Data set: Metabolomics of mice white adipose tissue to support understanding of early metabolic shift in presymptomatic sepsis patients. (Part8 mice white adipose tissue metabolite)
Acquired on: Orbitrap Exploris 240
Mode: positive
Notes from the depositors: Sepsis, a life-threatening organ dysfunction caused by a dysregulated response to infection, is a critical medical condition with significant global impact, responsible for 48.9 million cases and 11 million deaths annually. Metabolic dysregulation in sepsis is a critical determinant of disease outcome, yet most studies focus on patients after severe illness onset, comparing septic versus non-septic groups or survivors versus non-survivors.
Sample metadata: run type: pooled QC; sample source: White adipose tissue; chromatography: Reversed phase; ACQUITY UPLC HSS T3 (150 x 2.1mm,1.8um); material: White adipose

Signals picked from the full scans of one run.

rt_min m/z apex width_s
7.58 109.065 5.7e5 3
7.58 83.086 4.8e5 4
7.58 315.134 3.7e5 3
7.58 239.059 3.3e5 17
7.59 236.162 9.3e5 3
7.59 268.188 7.3e5 3
7.59 684.417 4.4e5 3
7.59 179.143 2.9e5 11
7.59 215.164 2.8e5 12
7.60 772.466 3.5e5 3
7.61 216.196 8.9e5 3
7.61 99.044 8.0e5 3
7.61 225.110 4.4e5 3
7.61 238.179 3.9e5 6
7.61 217.143 3.6e5 3
7.62 461.291 7.8e5 3
7.62 439.278 6.5e5 3
7.62 139.112 2.0e5 9
7.62 253.142 1.6e5 5
7.62 118.979 1.5e5 6
7.64 505.317 8.2e5 4
7.64 483.304 7.8e5 3
7.65 527.330 8.2e5 3
7.65 549.343 6.4e5 3
7.65 571.357 4.6e5 3
7.65 169.122 3.8e5 7
7.65 591.180 3.2e5 4
7.65 236.907 3.0e5 91
7.66 593.370 4.3e5 3
7.66 173.117 3.0e5 5
7.66 311.183 2.2e5 4
7.66 251.200 2.2e5 5
7.66 229.143 2.0e5 3
7.66 179.107 1.6e5 6
7.66 119.959 1.5e5 5
7.66 308.936 1.3e5 5
7.67 315.134 8.1e5 3
7.67 241.141 8.0e5 3
7.67 144.138 7.8e5 3
7.67 186.149 7.1e5 4
7.67 337.116 6.0e5 3
7.67 187.133 4.9e5 4
7.67 209.115 3.9e5 3
7.67 201.149 3.6e5 7
7.67 137.096 2.5e5 12
7.67 271.190 2.4e5 5
7.67 240.196 2.1e5 5
7.67 194.116 1.8e5 8
7.67 237.148 1.8e5 7
7.67 372.244 1.3e5 5
7.68 256.191 2.7e5 4
7.68 536.406 2.6e5 3
7.68 196.170 1.6e5 5
7.68 141.102 1.6e5 5
7.69 367.269 8.4e5 5
7.69 261.110 4.2e5 3
7.69 239.128 3.4e5 3
7.69 436.254 2.7e5 3
7.69 153.127 2.6e5 3
7.69 381.297 2.1e5 8
7.69 117.091 1.7e5 3
7.70 123.080 2.2e5 48
7.70 312.326 2.0e5 8
7.70 353.266 1.9e5 9
7.72 257.115 8.5e5 3
7.72 267.195 5.2e5 3
7.72 273.110 4.8e5 3
7.72 200.164 4.4e5 3
7.72 198.185 3.2e5 5
7.72 183.138 2.9e5 9
7.72 159.117 2.3e5 5
7.73 300.061 7.5e5 3
7.73 297.046 6.7e5 3
7.73 192.138 6.5e5 3
7.73 281.051 6.0e5 2
7.73 313.078 5.8e5 2
7.73 301.058 4.1e5 3
7.73 259.190 2.5e5 5
7.73 88.968 2.2e5 17
7.75 287.149 6.5e5 3
7.75 199.180 4.5e5 3
7.75 149.060 2.1e5 6
7.75 121.101 2.1e5 23
7.75 478.198 2.1e5 3
7.76 227.212 8.3e5 3
7.76 95.085 6.2e5 6
7.76 203.086 4.4e5 12
7.76 97.101 4.3e5 3
7.76 246.222 3.8e5 3
7.76 210.185 3.7e5 3
7.76 115.075 3.2e5 5
7.76 151.148 3.1e5 4
7.76 85.065 2.5e5 11
7.76 759.572 2.0e5 6
7.77 289.141 8.2e5 7
7.77 130.159 2.4e5 87
7.77 129.091 2.3e5 4
7.78 241.178 6.4e5 5
7.78 127.112 4.5e5 3
7.78 658.287 3.6e5 3
7.78 119.086 2.6e5 6
7.78 97.065 2.1e5 16
7.78 309.182 1.9e5 3
7.79 255.159 5.4e5 5
7.79 617.356 4.1e5 3
7.79 279.093 3.2e5 3
7.80 195.138 4.3e5 7
7.80 217.143 3.0e5 5
7.80 193.122 1.4e5 16
7.81 219.138 8.6e5 4
7.81 191.164 5.5e5 3
7.81 175.112 4.8e5 8
7.81 115.112 3.3e5 3
7.81 271.190 1.9e5 9
7.81 186.149 1.5e5 59
7.82 207.032 8.4e5 3
7.82 265.053 7.0e5 3
7.82 239.058 6.4e5 3
7.82 279.030 5.3e5 2
7.82 241.038 3.9e5 3
7.82 269.174 2.3e5 20
7.82 450.825 1.7e5 59
7.82 117.091 1.4e5 5
7.83 240.196 5.3e5 4
7.83 215.164 4.9e5 5
7.83 183.138 3.3e5 6
7.83 212.165 1.8e5 12
7.84 170.154 7.7e5 3
7.84 237.157 6.6e5 3
7.84 201.149 3.1e5 4
7.84 100.076 2.8e5 5
7.84 167.107 2.2e5 60
7.84 200.164 1.7e5 6
7.86 308.170 6.0e5 4
7.86 81.070 5.3e5 4
7.86 237.147 4.0e5 7
7.86 137.133 3.0e5 3
7.86 185.154 2.3e5 5
7.86 442.337 2.1e5 3
7.86 153.127 1.9e5 12
7.86 385.638 1.7e5 59
7.87 317.243 7.0e5 3
7.87 102.091 3.8e5 4
7.87 312.326 3.1e5 61
7.87 247.133 3.0e5 4
7.87 281.174 2.5e5 7
7.87 191.143 1.3e5 7
7.88 348.990 6.1e5 3
7.88 254.994 6.1e5 3
7.88 350.987 6.0e5 3
7.88 176.989 4.5e5 3
7.88 304.894 3.7e5 87
7.88 90.977 3.7e5 85
7.88 382.837 2.6e5 76
7.88 268.238 2.4e5 3
7.89 98.984 5.3e5 3
7.89 179.064 1.5e5 55
7.89 100.112 1.2e5 12
7.89 130.086 1.1e5 55
7.90 392.228 5.3e5 3
7.90 244.206 3.8e5 3
7.90 226.123 2.7e5 2
7.90 207.174 1.8e5 19
7.90 325.200 1.4e5 5
7.90 283.175 1.2e5 15
7.91 415.212 4.8e5 3
7.91 223.117 1.8e5 56
7.91 253.143 1.7e5 10
7.91 203.081 1.1e5 7
7.92 308.186 4.2e5 3
7.92 210.185 2.5e5 3
7.92 179.143 2.1e5 14
7.92 226.952 1.5e5 55
7.93 202.180 7.1e5 3
7.93 266.139 6.0e5 3
7.93 248.128 2.2e5 3
7.93 231.138 1.3e5 3
7.93 228.232 9.2e4 12
7.94 620.291 9.2e5 3
7.94 242.211 5.3e5 3
7.94 264.193 2.1e5 3
7.94 286.201 1.9e5 4
7.94 181.159 1.4e5 10
7.94 163.148 1.2e5 5
7.94 293.174 8.7e4 5
7.95 183.174 1.9e5 24
7.95 283.190 1.5e5 3
7.95 236.072 1.1e5 7
7.95 134.959 9.1e4 5
7.95 267.158 8.7e4 5
7.97 396.274 3.4e5 3
7.97 263.164 2.8e5 6
7.97 311.185 2.4e5 3
7.97 163.075 1.8e5 4
7.97 203.107 1.7e5 3
7.97 221.117 1.5e5 7
7.97 115.039 1.2e5 12
7.98 177.127 6.9e5 3
7.98 309.204 5.5e5 5
7.98 135.080 5.3e5 3
7.98 97.101 5.0e5 3
7.98 179.107 4.4e5 4
7.98 277.179 3.8e5 4
7.98 187.148 3.8e5 4
7.98 297.046 2.3e5 9
7.98 255.136 2.1e5 3
7.98 281.051 1.5e5 7
7.98 165.127 9.9e4 5
7.99 313.077 3.8e5 9
7.99 427.317 3.4e5 4
7.99 205.159 3.3e5 5
7.99 223.169 3.1e5 16
7.99 382.296 2.1e5 3
7.99 521.657 1.5e5 10
7.99 255.195 1.4e5 6
8.00 213.185 2.3e5 14
8.00 240.196 2.1e5 3
8.01 228.269 7.3e5 4
8.01 213.149 3.0e5 8
8.01 307.188 2.5e5 4
8.01 153.091 1.7e5 37
8.01 215.093 1.5e5 30
8.01 99.080 1.3e5 8
8.01 269.248 1.0e5 8
8.02 376.298 5.3e5 21
8.02 318.281 4.7e5 3
8.02 285.206 3.7e5 4
8.02 181.122 3.4e5 4
8.02 241.143 2.5e5 3
8.02 339.214 2.4e5 3
8.02 279.232 2.4e5 5
8.02 281.211 1.8e5 4
8.02 301.058 1.3e5 4
8.02 333.300 1.3e5 53
8.02 500.379 1.3e5 4
8.02 282.883 1.2e5 7
8.02 175.148 1.2e5 6
8.02 84.081 1.1e5 13
8.03 299.062 9.3e5 8
8.03 295.190 5.8e5 3
8.03 446.239 3.8e5 3
8.03 355.246 3.3e5 3
8.03 333.264 2.6e5 3
8.03 297.242 2.6e5 3
8.03 300.061 1.7e5 9
8.03 176.972 1.6e5 50
8.03 146.081 1.5e5 6
8.03 90.091 1.3e5 55
8.03 203.081 1.1e5 14
8.04 198.185 9.3e5 3
8.04 269.211 2.7e5 3
8.04 369.384 2.5e5 21
8.04 539.228 2.2e5 3
8.04 74.060 2.0e5 60
8.04 287.233 1.9e5 3
8.04 196.170 1.7e5 61
8.05 133.086 1.3e5 58
8.05 137.132 1.2e5 9
8.05 413.267 1.0e5 18
8.06 227.201 7.8e5 4
8.06 384.275 3.5e5 5
8.06 210.185 2.6e5 3
8.06 217.106 1.7e5 57
8.06 258.206 1.3e5 5
8.06 131.961 1.3e5 53
8.06 226.141 1.2e5 55
8.06 127.112 1.1e5 28
8.06 111.080 1.1e5 11
8.06 508.359 1.0e5 4
8.07 488.301 8.3e5 3
8.07 295.118 7.3e5 3
8.07 453.168 7.0e5 3
8.07 458.235 6.3e5 3
8.07 548.322 6.2e5 3
8.07 511.280 5.7e5 3
8.07 397.201 5.1e5 3
8.07 459.251 5.0e5 3
8.07 441.208 4.7e5 3
8.07 319.175 4.3e5 3
8.07 562.338 4.1e5 3
8.07 173.154 4.0e5 5
8.07 184.170 3.5e5 3
8.07 135.081 2.9e5 3
8.07 115.112 2.5e5 4
8.07 251.173 2.2e5 3
8.07 127.956 1.6e5 54
8.07 685.436 1.6e5 51
8.07 123.055 1.5e5 56
8.07 183.078 1.4e5 53
8.07 332.860 1.1e5 45
8.07 115.039 1.1e5 7
8.09 171.138 5.8e5 26
8.09 236.165 3.5e5 4
8.09 620.364 3.3e5 3
8.09 271.189 2.8e5 5
8.09 267.925 1.7e5 55
8.09 388.254 1.4e5 57
8.10 616.177 7.5e5 3
8.10 254.212 4.9e5 3
8.10 225.091 3.6e5 3
8.10 272.222 3.0e5 3
8.10 245.100 1.9e5 59
8.10 683.294 1.7e5 55
8.11 230.248 8.6e5 3
8.11 258.279 2.7e5 3
8.11 175.148 1.6e5 7
8.11 301.141 1.1e5 41
8.11 300.202 1.1e5 41
8.11 322.952 1.0e5 9
8.12 217.122 7.3e5 4
8.12 214.253 4.8e5 4
8.12 225.128 4.2e5 4
8.12 283.188 2.7e5 4
8.12 267.158 1.3e5 8
8.12 281.247 1.3e5 53
8.13 189.112 8.5e5 3
8.13 253.180 4.7e5 6
8.13 331.217 3.2e5 3
8.13 111.044 2.9e5 3
8.13 377.300 2.8e5 3
8.13 226.217 1.6e5 3
8.13 151.112 1.1e5 40
8.14 249.146 8.7e5 3
8.14 129.055 7.8e5 3
8.14 430.347 6.8e5 3
8.14 177.127 4.3e5 3
8.14 381.298 4.1e5 58
8.14 135.117 4.0e5 4
8.14 143.070 3.9e5 3
8.14 706.328 3.6e5 3
8.14 200.237 3.2e5 3
8.14 253.141 2.6e5 5
8.14 149.132 2.5e5 5
8.14 139.075 1.5e5 7
8.14 167.143 1.4e5 8
8.14 115.075 1.3e5 46
8.14 84.081 1.3e5 39
8.14 378.813 1.3e5 7
8.14 146.974 1.2e5 39
8.14 141.091 1.1e5 40
8.14 341.305 1.1e5 9
8.15 310.235 6.4e5 3
8.15 294.206 4.1e5 3
8.15 219.174 3.7e5 5
8.15 149.060 3.1e5 3
8.15 153.127 3.0e5 4
8.15 201.128 2.4e5 4
8.15 239.200 2.1e5 7
8.15 294.183 1.6e5 3
8.15 617.378 1.3e5 3
8.15 98.096 1.2e5 40
8.15 89.085 9.0e4 6
8.16 149.096 3.2e5 3
8.16 272.258 1.4e5 4
8.16 211.206 1.3e5 5
8.16 113.096 1.3e5 39
8.16 195.101 1.2e5 11
8.16 265.179 1.1e5 10
8.16 99.080 1.1e5 9
8.17 387.193 4.6e5 3
8.17 182.009 2.0e5 5
8.17 233.190 1.2e5 3
8.17 236.072 1.1e5 8
8.17 255.195 8.4e4 8
8.17 195.174 7.3e4 3
8.19 485.811 1.6e5 54
8.19 115.039 1.1e5 5
8.19 205.122 1.1e5 4
8.19 537.379 1.0e5 4
8.19 291.253 9.5e4 9
8.19 427.267 8.8e4 9
8.20 252.172 3.3e5 3
8.20 760.582 1.4e5 4
8.20 197.190 1.1e5 6
8.20 128.071 1.1e5 14
8.22 135.080 7.8e5 3
8.22 311.128 5.4e5 3
8.22 223.075 3.6e5 3
8.22 451.353 2.6e5 3
8.22 356.186 2.6e5 4
8.22 358.222 2.5e5 3
8.22 363.099 1.8e5 5
8.22 654.259 1.1e5 9
8.22 179.107 1.0e5 40
8.22 146.081 1.0e5 9
8.22 565.567 8.2e4 4
8.22 476.307 7.6e4 7
8.23 230.248 5.1e5 3
8.23 344.243 2.7e5 3
8.23 217.162 2.6e5 8
8.23 278.888 1.6e5 59
8.23 172.153 1.1e5 40
8.23 136.062 1.0e5 3
8.23 288.922 9.1e4 5
8.24 177.055 8.1e5 3
8.24 251.128 4.3e5 3
8.24 129.127 4.0e5 3
8.24 237.079 3.5e5 5
8.24 733.453 1.6e5 7
8.24 150.027 1.5e5 8
